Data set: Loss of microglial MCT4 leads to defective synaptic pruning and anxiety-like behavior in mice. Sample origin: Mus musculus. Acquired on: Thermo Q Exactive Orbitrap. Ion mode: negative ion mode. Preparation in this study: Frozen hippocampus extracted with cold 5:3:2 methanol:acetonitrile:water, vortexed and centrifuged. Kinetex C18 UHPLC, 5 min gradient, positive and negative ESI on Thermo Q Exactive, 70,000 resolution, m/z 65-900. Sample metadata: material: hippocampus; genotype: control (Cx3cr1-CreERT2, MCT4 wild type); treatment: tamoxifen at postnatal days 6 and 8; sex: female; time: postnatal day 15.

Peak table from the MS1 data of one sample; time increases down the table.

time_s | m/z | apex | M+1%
136 | 105.032 | 7.3e3 | -
136 | 160.038 | 7.3e3 | -
136 | 214.036 | 7.2e3 | -
136 | 266.116 | 7.1e3 | -
136 | 172.050 | 6.8e3 | -
136 | 228.088 | 6.8e3 | -
136 | 105.019 | 6.6e3 | -
136 | 221.057 | 6.4e3 | -
136 | 240.100 | 6.2e3 | -
136 | 149.082 | 5.8e3 | -
136 | 100.002 | 5.5e3 | -
136 | 201.052 | 5.4e3 | -
136 | 250.084 | 5.1e3 | -
136 | 204.052 | 4.9e3 | -
136 | 215.068 | 4.3e3 | -
137 | 857.518 | 6.7e4 | 52
137 | 237.052 | 4.7e3 | -
137 | 180.032 | 1.1e4 | -
137 | 126.029 | 7.5e3 | -
137 | 481.301 | 7.0e3 | -
137 | 295.227 | 5.9e3 | -
137 | 115.029 | 5.6e3 | -
137 | 100.014 | 5.1e3 | -
137 | 172.070 | 4.8e3 | -
137 | 92.013 | 4.2e3 | -
138 | 128.011 | 1.9e4 | -
138 | 195.067 | 6.3e3 | -
138 | 211.037 | 5.1e3 | -
138 | 192.031 | 5.0e3 | -
139 | 529.465 | 2.4e4 | -
139 | 299.258 | 1.2e4 | -
139 | 226.084 | 5.4e3 | -
139 | 406.306 | 3.8e3 | -
140 | 373.277 | 1.5e4 | -
140 | 112.986 | 8.2e3 | -
140 | 133.990 | 8.0e3 | -
140 | 742.539 | 3.3e3 | -
140 | 121.028 | 2.9e4 | -
140 | 471.262 | 1.2e4 | -
140 | 106.043 | 1.2e4 | -
